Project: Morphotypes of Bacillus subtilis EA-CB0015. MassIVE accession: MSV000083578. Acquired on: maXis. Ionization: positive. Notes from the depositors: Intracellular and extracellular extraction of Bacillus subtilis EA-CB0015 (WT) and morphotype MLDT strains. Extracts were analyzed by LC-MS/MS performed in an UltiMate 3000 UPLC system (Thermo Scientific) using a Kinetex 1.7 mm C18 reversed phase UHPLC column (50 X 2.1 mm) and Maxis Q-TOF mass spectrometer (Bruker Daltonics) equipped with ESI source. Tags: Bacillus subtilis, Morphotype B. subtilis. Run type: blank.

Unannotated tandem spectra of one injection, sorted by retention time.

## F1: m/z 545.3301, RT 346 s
100.115:44 145.104:35 181.053:35 184.068:37 199.135:33 215.068:34 221.140:50 248.903:33 326.999:34 545.331:999

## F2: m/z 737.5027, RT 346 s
146.995:19 158.067:24 176.102:19 357.150:23 626.996:24 734.449:32 734.485:69 735.368:31 735.489:163 737.502:999

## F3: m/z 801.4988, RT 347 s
133.096:16 199.174:23 303.228:75 304.230:43 321.238:25 322.246:16 339.247:22 355.152:30 368.246:16 801.496:999

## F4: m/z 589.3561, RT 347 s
199.169:999 200.173:250 201.176:41 589.354:307

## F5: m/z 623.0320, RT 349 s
331.953:113 393.971:223 413.976:157 415.973:149 455.986:204 475.994:215 477.989:406 540.006:999 558.019:280 623.032:968

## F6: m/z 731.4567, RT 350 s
135.120:14 321.245:21 325.271:36 326.278:15 339.253:45 343.281:16 409.174:25 453.190:20 729.416:69 731.455:999

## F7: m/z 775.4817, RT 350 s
183.139:72 307.266:63 325.272:239 326.279:58 343.282:50 453.202:63 497.225:115 498.234:50 773.453:145 775.483:999

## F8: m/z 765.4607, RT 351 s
173.081:8 285.207:13 286.210:8 303.231:5 337.236:11 653.339:8 765.461:999

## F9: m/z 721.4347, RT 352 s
145.103:10 147.117:10 161.136:11 285.211:9 286.197:9 293.208:9 337.236:24 609.316:13 687.429:11 721.435:999

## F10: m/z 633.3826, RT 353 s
100.103:17 133.088:14 133.105:12 173.085:12 199.169:14 304.241:14 375.203:15 521.261:52 599.365:13 633.383:999

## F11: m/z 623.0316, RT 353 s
393.971:245 413.977:136 415.971:136 455.987:167 475.993:216 477.989:384 540.007:999 541.010:104 558.019:344 623.031:991

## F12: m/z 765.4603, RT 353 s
133.086:40 145.099:44 187.147:36 199.180:59 285.211:33 303.233:36 337.245:90 731.459:67 732.463:37 765.459:999

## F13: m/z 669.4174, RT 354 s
160.134:13 161.137:16 237.218:15 281.253:13 285.202:41 323.262:28 341.275:16 447.216:14 602.019:16 669.419:999

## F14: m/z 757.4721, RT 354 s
173.079:35 255.159:18 285.207:42 303.230:49 304.242:18 323.271:39 324.258:18 577.321:20 755.464:30 757.472:999

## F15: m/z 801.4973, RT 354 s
127.035:29 133.086:29 199.132:35 285.208:59 286.209:45 304.235:44 323.259:30 691.207:30 799.495:48 801.499:999

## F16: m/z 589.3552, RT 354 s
144.066:32 145.102:34 165.116:28 184.069:32 293.203:26 337.228:41 355.823:28 477.229:41 558.027:29 589.357:999

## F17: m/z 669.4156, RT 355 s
121.104:46 197.063:57 199.137:70 285.212:58 323.257:87 375.199:53 447.228:52 602.028:53 622.039:133 669.424:999

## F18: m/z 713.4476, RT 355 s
99.053:44 115.078:76 179.144:43 199.140:41 285.209:90 305.249:78 421.478:47 504.988:41 711.415:123 713.451:999

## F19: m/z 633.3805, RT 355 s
95.054:39 139.038:34 149.102:37 209.074:36 307.230:35 484.774:32 521.262:35 599.370:33 600.373:41 633.381:999

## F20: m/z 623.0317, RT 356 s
331.952:145 393.969:259 413.978:159 415.972:150 455.988:206 475.993:256 477.989:424 540.006:999 558.016:329 623.033:909

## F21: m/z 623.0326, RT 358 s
331.954:132 393.971:250 413.976:166 415.972:144 455.988:226 475.993:265 477.990:404 540.007:999 558.017:330 623.033:918

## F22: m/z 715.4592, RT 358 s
144.147:50 155.069:35 188.163:58 227.200:71 262.139:37 285.202:55 394.300:38 712.433:176 713.441:218 715.461:999

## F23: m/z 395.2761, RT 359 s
159.063:50 161.110:48 161.131:53 201.024:57 209.073:54 241.146:53 275.010:68 336.327:312 380.356:56 395.275:999

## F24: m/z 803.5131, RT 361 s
113.060:37 177.161:34 275.199:32 305.246:45 306.238:29 319.209:31 799.482:102 800.499:71 801.482:131 803.517:999

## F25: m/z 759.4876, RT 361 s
129.056:31 133.091:24 143.084:20 305.238:61 306.248:33 457.464:22 755.458:57 756.469:40 757.464:147 759.484:999

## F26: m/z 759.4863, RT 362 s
109.101:9 133.088:27 161.144:11 305.245:62 306.251:24 331.265:10 535.274:8 602.020:9 757.473:67 759.487:999

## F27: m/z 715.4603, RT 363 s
133.088:6 243.212:6 305.247:42 306.250:11 443.207:9 491.244:9 603.374:10 712.430:15 713.443:12 715.461:999

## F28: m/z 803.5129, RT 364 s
133.087:10 161.135:6 287.236:9 305.246:53 306.249:16 307.264:5 801.483:10 803.513:999

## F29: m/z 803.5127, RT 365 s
133.086:7 177.113:5 243.211:6 287.230:6 305.245:41 306.249:13 685.394:7 801.478:53 803.513:999

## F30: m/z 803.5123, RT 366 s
133.085:6 305.248:34 306.252:16 801.491:29 803.513:999

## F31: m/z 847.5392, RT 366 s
145.101:8 287.238:11 305.249:35 306.250:24 307.256:16 331.263:9 371.166:12 810.463:7 845.513:28 847.539:999

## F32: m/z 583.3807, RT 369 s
197.074:15 305.245:19 331.179:22 332.181:22 349.179:115 350.188:25 413.159:35 558.014:35 581.340:186 583.383:999

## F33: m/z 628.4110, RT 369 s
145.104:79 177.111:85 189.123:71 285.214:87 314.949:81 385.296:73 625.031:79 625.370:289 626.365:114 628.414:999

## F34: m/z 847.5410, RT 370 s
133.090:13 305.244:40 306.251:26 453.195:13 481.260:13 531.260:13 543.238:13 730.398:13 845.508:96 847.538:999

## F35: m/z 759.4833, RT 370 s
287.235:12 305.250:42 306.253:17 307.258:24 325.275:11 393.215:10 393.262:10 455.171:8 757.463:96 759.485:999

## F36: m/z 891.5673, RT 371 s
133.089:152 308.248:61 321.247:217 339.248:132 525.218:92 773.439:86 774.448:54 889.410:55 889.552:999 891.567:834

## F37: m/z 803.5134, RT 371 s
437.233:146 499.188:60 685.398:70 801.490:999 803.511:898

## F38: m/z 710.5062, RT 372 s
133.087:131 145.104:86 147.117:88 163.153:82 243.216:90 305.247:999 306.247:153 307.262:171 321.243:168 597.332:97

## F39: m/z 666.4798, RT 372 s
135.120:86 149.132:63 243.213:123 305.162:62 305.247:999 306.253:261 307.254:105 321.245:230 371.170:93 622.012:97

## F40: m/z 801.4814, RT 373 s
177.112:49 307.261:604 308.264:117 437.236:204 439.342:40 499.189:94 517.202:54 685.387:209 686.394:72 801.481:999

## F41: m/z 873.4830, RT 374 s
177.111:5 193.053:7 305.174:43 306.177:45 307.185:6 307.267:10 761.349:6 873.481:999

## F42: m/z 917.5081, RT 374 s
133.085:16 147.100:11 177.112:14 305.174:76 306.176:50 307.187:8 349.193:7 397.267:12 913.549:9 917.509:999

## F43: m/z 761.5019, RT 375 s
193.051:164 261.148:53 305.174:999 306.177:148 757.461:79 758.466:85 759.469:56 761.501:767

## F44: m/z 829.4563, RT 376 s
193.050:6 305.174:28 306.176:25 307.182:8 551.295:7 717.338:10 829.457:999

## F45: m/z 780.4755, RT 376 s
133.087:49 193.050:148 305.174:999 306.177:230 321.243:42

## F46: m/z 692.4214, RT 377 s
193.050:200 261.147:48 305.174:999 306.177:228 321.239:50

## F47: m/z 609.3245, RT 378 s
131.074:5 305.177:9 306.179:6 307.256:7 331.171:43 497.200:120 498.207:28 499.200:8 609.325:999

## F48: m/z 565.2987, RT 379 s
155.073:13 287.151:19 303.185:18 307.176:16 307.264:20 330.666:13 453.173:205 454.162:35 489.189:15 565.298:999

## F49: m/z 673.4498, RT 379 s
193.043:12 305.176:65 306.169:19 307.264:60 308.263:17 309.275:14 397.254:16 670.423:46 671.430:60 673.452:999

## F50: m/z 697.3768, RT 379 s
105.073:74 132.089:66 147.117:84 248.991:67 307.267:137 308.282:102 331.271:66 353.307:117 397.249:209 697.381:999

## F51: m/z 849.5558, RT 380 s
133.087:10 289.248:6 307.263:64 308.268:23 309.266:8 846.535:6 849.556:999

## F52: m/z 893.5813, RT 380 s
133.088:9 289.251:9 307.262:58 308.267:28 309.272:7 893.583:999

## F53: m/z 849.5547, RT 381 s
123.114:9 133.086:15 307.235:10 307.265:43 308.224:10 308.269:36 453.195:9 717.490:9 847.542:21 849.556:999

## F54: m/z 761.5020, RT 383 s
305.175:5 307.264:42 308.265:17 463.250:6 758.457:8 759.490:17 761.502:999

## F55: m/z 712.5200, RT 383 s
133.088:54 307.263:999 308.266:172 708.456:79 709.464:194 710.466:67

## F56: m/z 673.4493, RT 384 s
144.078:8 178.118:8 227.200:15 307.263:66 334.240:12 375.207:11 619.397:18 669.426:11 671.435:45 673.449:999

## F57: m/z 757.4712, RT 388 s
133.088:9 277.219:9 278.223:16 279.221:9 307.266:14 323.259:36 324.256:10 369.264:25 385.177:16 757.471:999

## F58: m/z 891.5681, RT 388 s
117.089:12 280.211:8 307.264:10 323.256:77 324.262:52 325.263:13 369.274:13 397.247:9 889.560:66 891.567:999

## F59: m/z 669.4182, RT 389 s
277.218:13 278.218:17 279.222:9 307.267:12 323.256:42 369.254:10 419.220:15 622.022:11 666.432:9 669.418:999

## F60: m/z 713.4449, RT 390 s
323.258:999 324.263:304 713.447:389

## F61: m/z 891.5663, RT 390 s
117.092:31 233.174:17 323.258:109 324.270:22 325.266:15 383.179:32 715.448:15 716.478:20 889.552:120 891.568:999

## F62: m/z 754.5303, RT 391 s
133.087:55 277.215:100 323.258:999 324.262:172

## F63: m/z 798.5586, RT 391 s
153.127:53 277.210:48 279.229:46 323.256:999 324.259:197

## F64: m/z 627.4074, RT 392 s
323.254:6 324.265:9 331.170:6 624.035:29 625.048:8 625.390:106 627.408:999

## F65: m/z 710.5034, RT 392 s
133.088:65 153.130:54 277.216:104 279.231:59 323.257:999 324.262:184

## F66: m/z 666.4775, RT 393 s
277.216:126 279.229:47 323.258:999 324.262:206

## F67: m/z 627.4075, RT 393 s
331.170:8 624.032:24 625.391:179 627.408:999

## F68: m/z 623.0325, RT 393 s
323.257:338 393.969:210 413.975:167 415.972:145 455.987:223 475.994:235 477.989:378 540.005:999 558.015:328 623.032:955

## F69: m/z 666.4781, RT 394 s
95.088:75 153.131:78 199.137:121 253.218:116 277.216:185 323.258:999 324.262:314 325.261:98 663.427:104 664.432:78

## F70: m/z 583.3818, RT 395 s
100.116:20 144.073:24 160.137:24 253.212:19 277.213:17 413.985:15 558.012:27 581.289:33 581.368:362 583.383:999

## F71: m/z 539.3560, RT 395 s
123.122:49 144.146:52 145.145:65 160.134:80 237.105:90 243.014:65 243.113:98 302.838:57 537.341:355 539.353:999

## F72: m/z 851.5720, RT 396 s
172.138:22 310.274:25 323.257:22 419.146:28 520.109:26 669.269:24 847.544:27 848.554:28 849.546:30 851.570:999

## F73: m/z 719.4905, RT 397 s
142.950:59 209.086:69 277.092:71 295.246:57 305.142:69 375.209:57 716.459:191 716.960:59 717.476:187 719.492:999

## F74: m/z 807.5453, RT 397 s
117.094:20 152.954:20 209.146:21 310.284:79 507.269:35 803.505:80 804.397:27 804.522:83 805.518:48 807.546:999

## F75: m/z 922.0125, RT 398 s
190.844:44 325.296:46 375.244:94 473.158:44 530.215:68 789.861:53 789.990:62 918.531:47 919.578:58 922.011:999

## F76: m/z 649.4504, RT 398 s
144.138:71 169.028:69 177.112:88 261.219:102 277.222:81 309.281:301 323.254:96 371.244:78 646.427:146 649.446:999

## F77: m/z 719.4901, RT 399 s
103.059:23 175.156:22 305.166:21 307.258:28 375.247:36 482.801:21 715.450:28 716.466:74 717.469:95 719.491:999

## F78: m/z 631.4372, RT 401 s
109.105:56 158.127:34 181.125:41 183.085:32 186.992:33 311.286:39 369.007:33 628.412:74 629.428:69 631.438:999

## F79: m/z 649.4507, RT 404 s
109.069:87 113.063:75 133.099:79 209.166:83 277.214:88 295.162:76 303.235:142 394.207:74 647.425:107 649.453:999

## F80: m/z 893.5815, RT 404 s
200.134:14 307.258:20 325.275:14 326.274:33 891.458:17 891.567:349 893.582:999

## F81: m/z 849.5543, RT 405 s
325.271:18 326.276:24 847.540:388 849.556:999

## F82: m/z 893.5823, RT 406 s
99.041:37 235.023:38 246.074:64 264.238:46 291.268:59 326.271:54 505.212:37 788.211:38 891.555:97 893.581:999

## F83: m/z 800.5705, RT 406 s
133.087:157 177.112:111 183.138:211 199.133:213 279.231:901 280.234:193 307.263:623 308.267:116 325.273:999 326.275:225

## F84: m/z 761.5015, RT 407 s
759.485:546 761.500:999

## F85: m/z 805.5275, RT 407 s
307.260:26 325.278:16 326.274:31 803.515:363 805.527:999

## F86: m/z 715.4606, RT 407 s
133.088:11 183.141:16 199.133:15 279.230:14 280.236:10 307.262:58 308.266:17 325.274:105 326.275:30 715.461:999

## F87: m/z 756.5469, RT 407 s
133.087:152 183.137:121 199.135:175 279.231:999 280.234:273 307.262:400 308.263:102 325.273:767 326.277:180 756.539:55

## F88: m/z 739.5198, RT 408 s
133.088:114 199.129:65 263.232:53 279.231:801 280.235:245 307.259:264 308.264:118 325.272:999 326.278:191 335.297:126

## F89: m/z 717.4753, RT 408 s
715.461:720 717.476:999

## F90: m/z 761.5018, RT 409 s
177.111:14 235.166:10 303.236:9 308.262:17 408.163:12 558.784:9 605.365:9 721.485:11 759.484:134 761.502:999

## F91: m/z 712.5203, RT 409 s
133.087:81 199.135:153 221.136:91 279.230:999 280.234:154 305.259:87 307.260:335 309.279:65 325.271:698 326.274:161

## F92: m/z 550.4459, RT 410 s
209.081:42 256.264:999 257.266:156 265.144:56 321.206:266 322.211:58 550.447:493

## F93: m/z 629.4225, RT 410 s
627.408:999 629.425:717

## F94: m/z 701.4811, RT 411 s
277.214:34 295.224:17 329.156:18 331.173:17 335.295:22 351.245:22 531.262:23 547.297:16 644.018:17 701.482:999

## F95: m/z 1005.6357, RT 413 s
133.089:14 177.113:8 305.247:71 306.251:49 307.257:8 349.277:6 1001.579:6 1001.698:7 1002.570:8 1005.635:999

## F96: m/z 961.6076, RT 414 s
133.088:6 305.247:42 306.250:27 307.254:8 957.659:6 961.608:999

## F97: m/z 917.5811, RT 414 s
305.247:24 306.250:16 917.581:999

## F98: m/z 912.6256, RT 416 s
133.087:124 177.113:78 305.247:999 306.250:224 349.275:45 912.621:72

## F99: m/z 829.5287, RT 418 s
305.246:16 306.250:15 829.529:999

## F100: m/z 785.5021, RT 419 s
305.247:16 306.250:15 785.501:999
